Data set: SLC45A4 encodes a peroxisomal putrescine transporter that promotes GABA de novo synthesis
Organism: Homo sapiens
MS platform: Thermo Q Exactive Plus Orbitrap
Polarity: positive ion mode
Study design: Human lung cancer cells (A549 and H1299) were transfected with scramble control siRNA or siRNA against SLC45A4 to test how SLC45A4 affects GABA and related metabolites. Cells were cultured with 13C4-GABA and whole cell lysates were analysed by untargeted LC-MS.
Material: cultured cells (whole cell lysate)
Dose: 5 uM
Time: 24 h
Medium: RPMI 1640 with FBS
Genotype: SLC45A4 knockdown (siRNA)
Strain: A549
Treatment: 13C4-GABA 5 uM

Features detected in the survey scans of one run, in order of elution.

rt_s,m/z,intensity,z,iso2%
3,116.126,3.4e4,-,-
4,285.188,3.1e4,-,-
5,180.159,3.2e4,-,-
6,88.095,7.2e4,-,-
6,289.917,4.1e4,-,-
7,381.934,3.2e4,-,-
7,167.055,3.1e4,-,-
7,371.919,3.5e4,-,-
7,268.930,3.1e4,-,-
8,387.951,3.5e4,-,-
8,232.936,3.2e4,-,-
8,295.933,3.2e4,-,-
8,107.967,2.6e5,-,-
8,184.003,1.4e5,-,-
8,189.970,1.1e5,-,-
8,225.029,9.7e4,-,-
8,192.944,4.5e4,-,-
8,123.941,3.2e4,-,-
8,265.955,2.8e5,-,-
8,382.968,5.1e4,-,-
8,505.947,4.3e4,-,-
8,147.959,3.5e4,-,-
9,224.979,1.8e5,-,-
9,213.931,5.0e4,-,-
9,253.923,4.0e4,-,-
9,281.929,3.2e4,-,-
9,305.948,9.3e4,-,-
11,186.024,3.0e4,-,-
13,111.039,3.1e4,-,-
14,344.227,3.0e4,-,-
14,466.979,3.1e4,-,-
16,270.278,3.2e4,-,-
16,180.159,3.0e4,-,-
16,310.201,3.5e4,-,-
17,138.091,3.5e4,-,-
19,169.133,3.1e4,-,-
19,267.171,3.1e4,-,-
19,80.948,3.2e4,-,-
20,185.080,3.3e4,-,-
20,261.130,4.0e4,-,-
20,192.944,3.5e4,-,-
21,342.960,3.0e4,-,-
24,274.170,3.3e4,-,-
25,216.027,3.3e4,-,-
25,172.097,3.1e4,-,-
26,288.944,3.2e4,-,-
26,286.948,3.1e4,-,-
27,281.929,3.2e4,-,-
29,195.031,3.9e4,-,-
29,207.993,3.1e4,-,-
30,264.977,3.5e4,-,-
31,101.116,3.4e4,-,-
32,270.279,3.2e4,-,-
32,202.056,3.0e4,-,-
33,209.153,3.0e4,-,-
34,120.056,3.0e4,-,-
34,380.997,3.1e4,-,-
35,466.979,3.2e4,-,-
35,344.227,3.1e4,-,-
35,145.133,3.6e4,-,-
36,179.994,3.5e4,-,-
37,115.118,3.1e4,-,-
37,381.109,3.0e4,-,-
38,136.940,3.5e4,-,-
38,143.081,3.3e4,-,-
38,172.169,3.1e4,-,-
40,315.963,3.3e4,-,-
40,344.227,3.1e4,-,-
40,362.982,3.0e4,-,-
40,89.108,4.4e4,-,-
40,152.100,3.1e4,-,-
41,267.195,3.2e4,-,-
41,202.056,3.0e4,-,-
42,225.109,3.2e4,-,-
42,102.055,3.5e4,-,-
42,277.083,4.1e4,-,-
43,229.235,3.1e4,-,-
43,132.065,3.2e4,-,-
45,132.089,3.5e4,-,-
49,303.977,3.4e4,-,-
50,296.206,3.0e4,-,-
50,257.135,3.4e4,-,-
51,188.128,3.2e4,-,-
51,295.934,3.1e4,-,-
52,281.029,3.1e4,-,-
53,392.906,3.7e4,-,-
53,422.289,3.3e4,-,-
53,245.042,3.1e4,-,-
54,174.082,4.6e4,-,-
54,318.900,3.1e4,-,-
55,180.159,3.1e4,-,-
55,344.227,3.0e4,-,-
56,455.979,3.3e4,-,-
57,238.165,3.3e4,-,-
57,274.910,3.3e4,-,-
58,182.009,3.2e4,-,-
58,315.963,3.5e4,-,-
58,247.968,3.0e4,-,-
59,239.665,3.2e4,-,-
59,90.055,3.2e4,-,-
60,172.112,3.1e4,-,-
61,347.958,1.1e5,-,-
61,429.961,6.9e4,-,-
61,341.941,3.8e4,-,-
61,204.945,3.1e4,-,-
61,258.169,3.4e4,-,-
61,243.083,3.3e4,-,-
61,229.962,6.1e4,-,-
61,207.028,4.2e4,-,-
61,508.990,4.0e4,-,-
62,423.944,5.8e4,-,-
62,225.109,3.3e4,-,-
62,292.284,3.1e4,-,-
65,165.091,3.8e4,-,-
65,195.031,3.2e4,-,-
66,213.109,3.8e4,-,-
66,111.039,3.3e4,-,-
66,537.877,3.6e4,-,-
67,188.175,4.9e4,-,-
68,296.206,3.3e4,-,-
68,192.944,3.2e4,-,-
69,338.107,4.2e4,-,-
69,205.998,3.4e4,-,-
70,84.064,3.6e4,-,-
70,925.268,4.0e4,-,-
70,208.154,3.1e4,-,-
71,851.249,6.0e4,-,-
71,704.211,5.8e4,-,-
71,686.437,8.6e4,-,-
71,850.249,6.5e4,-,-
71,822.479,5.8e4,-,-
71,813.556,5.3e4,-,-
71,924.267,4.1e4,-,-
71,701.406,3.6e4,-,-
71,776.230,9.9e4,1,52
71,582.206,3.5e4,-,-
72,429.239,1.9e5,1,-
72,702.212,1.3e5,-,-
72,555.176,9.0e4,-,-
72,495.268,7.7e4,-,-
72,842.577,4.6e4,-,-
72,852.248,4.2e4,-,-
72,926.267,3.4e4,-,-
72,628.193,1.9e5,1,35
72,685.434,1.9e5,-,-
72,703.212,9.8e4,-,-
72,647.458,7.6e4,-,-
72,556.172,6.2e4,-,-
72,903.395,4.1e4,-,-
72,654.331,3.7e4,-,-
72,167.034,3.7e4,-,-
72,185.080,3.6e4,-,-
72,463.130,8.8e4,1,-
72,162.907,5.5e4,-,-
72,610.183,5.4e4,-,-
72,121.028,4.0e4,-,-
72,141.983,3.4e4,-,-
73,554.175,1.8e5,-,-
73,198.185,1.2e5,-,-
73,190.050,8.5e4,-,-
73,801.550,7.3e4,1,-
73,266.173,4.5e4,-,-
73,493.326,4.3e4,-,-
73,792.627,3.8e4,-,-
73,658.539,3.7e4,-,-
73,424.281,1.9e5,1,-
73,227.211,7.3e4,-,-
73,371.101,6.1e4,-,-
73,589.479,4.7e4,-,-
73,288.944,4.4e4,-,-
73,660.555,4.0e4,-,-
73,167.964,3.4e4,-,-
73,209.153,2.0e5,-,-
73,389.111,1.1e5,1,-
73,209.177,9.1e4,-,-
73,250.177,8.8e4,-,-
73,886.556,7.2e4,1,-
73,617.510,6.9e4,-,-
73,902.392,6.0e4,-,-
73,297.082,5.3e4,-,-
73,211.169,4.7e4,-,-
73,227.164,4.7e4,-,-
73,256.227,4.1e4,-,-
73,438.348,4.0e4,-,-
73,411.093,3.9e4,-,-
73,193.158,3.8e4,-,-
73,91.055,3.4e4,-,-
73,80.948,3.4e4,-,-
73,287.220,3.3e4,-,-
73,337.983,3.2e4,-,-
74,208.169,1.8e5,-,-
74,401.340,1.6e5,1,-
74,480.156,1.3e5,1,-
74,329.153,8.2e4,-,-
74,173.132,8.2e4,-,-
74,191.143,8.0e4,-,-
74,610.539,7.0e4,-,-
74,884.541,6.7e4,1,-
74,484.253,5.8e4,-,-
74,406.138,5.4e4,-,-
74,254.211,5.3e4,-,-
74,638.571,5.2e4,-,-
74,339.289,4.7e4,-,-
74,286.948,4.6e4,-,-
74,648.461,4.4e4,-,-
74,270.279,3.4e4,-,-
74,345.184,3.2e4,-,-
74,636.555,3.2e4,-,-
74,492.323,1.2e5,-,-
74,338.341,1.1e5,-,-
74,520.354,7.2e4,-,-
74,612.555,6.7e4,-,-
74,163.148,5.4e4,-,-
74,306.299,4.6e4,-,-
74,615.495,4.5e4,-,-
74,814.560,4.3e4,-,-
74,584.524,4.0e4,-,-
74,207.993,3.6e4,-,-
74,204.945,3.5e4,-,-
74,200.164,3.2e4,-,-
74,229.199,1.7e5,-,-
74,343.168,9.4e4,-,-
74,311.179,8.5e4,-,-
74,538.519,8.1e4,-,-
74,385.273,5.5e4,-,-
74,325.158,4.6e4,-,-
74,95.086,4.6e4,-,-
74,214.180,4.5e4,-,-
74,343.132,4.2e4,-,-
74,109.101,4.2e4,-,-
74,310.201,4.0e4,-,-
74,888.570,3.9e4,-,-
74,167.054,3.8e4,-,-
74,840.571,3.7e4,-,-
75,533.349,7.4e4,-,-
75,768.536,7.3e4,-,-
75,223.063,5.3e4,-,-
75,315.177,4.5e4,-,-
75,272.221,3.6e4,-,-
75,167.106,3.3e4,-,-
75,351.001,6.9e4,-,-
75,211.012,5.8e4,-,-
75,554.905,9.6e4,-,-
75,606.237,8.7e4,-,-
75,267.171,4.4e4,-,-
75,560.500,3.8e4,-,-
76,414.215,1.5e5,-,-
76,537.877,4.3e4,-,-
76,611.191,4.3e4,-,-
76,377.262,2.4e5,-,-
76,399.244,2.3e5,-,-
76,431.094,9.7e4,-,-
76,432.237,7.0e4,-,-
76,404.206,6.4e4,-,-
76,647.263,4.7e4,-,-
77,273.189,4.6e4,-,-
77,854.566,8.6e4,-,-
77,360.362,9.9e4,-,-
77,884.611,6.1e4,-,-
77,326.377,5.8e4,-,-
78,818.602,1.5e5,-,-
78,828.549,1.4e5,1,-
78,856.581,1.4e5,1,-
78,886.628,7.6e4,-,-
78,700.571,6.3e4,-,-
78,318.191,5.1e4,-,-
78,790.571,2.8e5,1,-
78,862.630,2.0e5,1,-
78,860.613,1.8e5,1,-
78,822.597,1.6e5,-,-
78,816.585,1.3e5,1,-
78,577.518,1.1e5,-,-
78,788.518,9.1e4,-,-
78,824.612,8.5e4,-,-
78,890.660,8.4e4,-,-
78,814.568,8.3e4,-,-
78,410.761,8.0e4,-,-
78,866.636,5.4e4,-,-
78,774.542,2.0e5,1,-
78,858.596,1.9e5,1,-
78,822.634,1.1e5,1,-
78,799.541,1.1e5,-,-
78,820.581,1.0e5,1,-
78,862.553,8.2e4,-,-
78,802.532,8.1e4,-,-
78,840.621,6.7e4,-,-
78,865.571,6.0e4,-,-
78,765.559,5.6e4,-,-
79,778.534,2.4e5,-,-
79,778.572,1.7e5,1,-
79,820.617,1.4e5,1,-
79,888.644,7.5e4,-,-
79,782.058,7.1e4,-,-
79,796.074,5.1e4,-,-
79,232.169,2.5e5,1,-
79,743.576,2.1e5,-,-
79,369.351,1.2e5,-,-
79,819.606,8.2e4,-,-
79,769.051,6.0e4,-,-
79,399.263,4.7e4,-,-
79,790.534,2.6e5,1,-
79,798.597,2.1e5,1,-
79,776.556,2.1e5,1,-
79,740.555,1.8e5,1,-
79,723.514,1.1e5,-,-
79,714.541,1.1e5,-,-
79,764.555,1.1e5,-,-
79,701.529,1.0e5,-,-
79,770.058,8.7e4,-,-
79,817.623,8.1e4,-,-
79,784.074,6.3e4,-,-
79,380.254,5.6e4,-,-
80,800.614,2.5e5,-,-
80,399.769,2.5e5,-,-
80,690.506,2.4e5,-,-
80,764.520,2.2e5,1,-
80,702.505,1.7e5,1,-
80,728.556,1.6e5,-,-
80,738.504,1.6e5,1,-
80,779.539,1.5e5,-,-
80,864.569,1.2e5,-,-
80,844.651,1.1e5,-,-
80,739.544,1.0e5,-,-
80,758.060,9.5e4,-,-
80,771.068,7.7e4,-,-
80,320.341,7.7e4,-,-
80,823.600,6.8e4,-,-
80,824.553,6.4e4,-,-
80,712.524,6.3e4,-,-
80,423.769,5.9e4,-,-
80,664.526,5.4e4,-,-
80,710.511,5.2e4,-,-
80,324.274,4.8e4,-,-
80,752.518,2.8e5,1,-
80,864.646,1.7e5,1,-
80,770.509,1.6e5,1,-
80,674.510,1.5e5,-,-
80,412.777,8.8e4,-,-
80,714.505,8.8e4,-,-
80,688.525,7.9e4,-,-
80,755.573,7.1e4,-,-
80,838.555,5.8e4,-,-
80,293.195,5.7e4,-,-
80,240.015,5.0e4,-,-
80,798.537,2.3e5,-,-
80,743.539,2.2e5,-,-
80,700.526,2.1e5,-,-
80,385.753,1.4e5,-,-
80,783.067,8.4e4,-,-
80,676.490,8.2e4,-,-
80,639.675,6.4e4,-,-
80,715.544,5.1e4,-,-
80,105.034,4.9e4,-,-
80,132.102,4.4e4,-,-
80,738.540,1.8e5,-,-
80,242.284,1.5e5,-,-
80,816.621,1.2e5,-,-
80,796.524,1.0e5,-,-
80,791.609,1.0e5,-,-
80,691.509,9.8e4,-,-
80,729.560,6.8e4,-,-
81,726.502,2.1e5,1,-
81,801.618,1.2e5,-,-
81,675.514,6.4e4,-,-
81,625.659,1.6e5,1,-
81,400.271,1.2e5,-,-
81,217.107,1.1e5,-,-
81,398.761,1.1e5,-,-
81,858.550,8.0e4,-,-
81,184.073,5.9e4,-,-
81,279.101,5.5e4,-,-
81,811.663,1.4e5,1,-
81,313.333,1.2e5,2,-
81,344.329,9.4e4,2,-
81,776.607,8.1e4,-,-
81,700.489,7.8e4,-,-
81,792.620,6.7e4,-,-
81,235.154,4.5e4,-,-
82,813.681,1.8e5,1,-
82,256.299,5.7e4,-,-
82,359.164,5.3e4,-,-
82,836.539,8.4e4,-,-
82,731.604,7.6e4,-,-
82,729.590,7.3e4,-,-
82,785.649,7.0e4,-,-
82,300.289,2.5e5,1,-
82,675.542,1.8e5,1,-
82,713.711,1.5e5,1,-
82,689.558,1.2e5,-,-
82,902.572,4.9e4,-,-
83,904.589,1.7e5,1,-
83,342.354,1.0e5,-,-
83,812.544,7.4e4,-,-
83,252.188,6.0e4,-,-
83,845.655,5.8e4,-,-
83,508.303,5.7e4,-,-
83,530.287,1.2e5,-,-
83,316.001,9.1e4,-,-
83,284.972,6.8e4,-,-
83,226.047,6.5e4,-,-
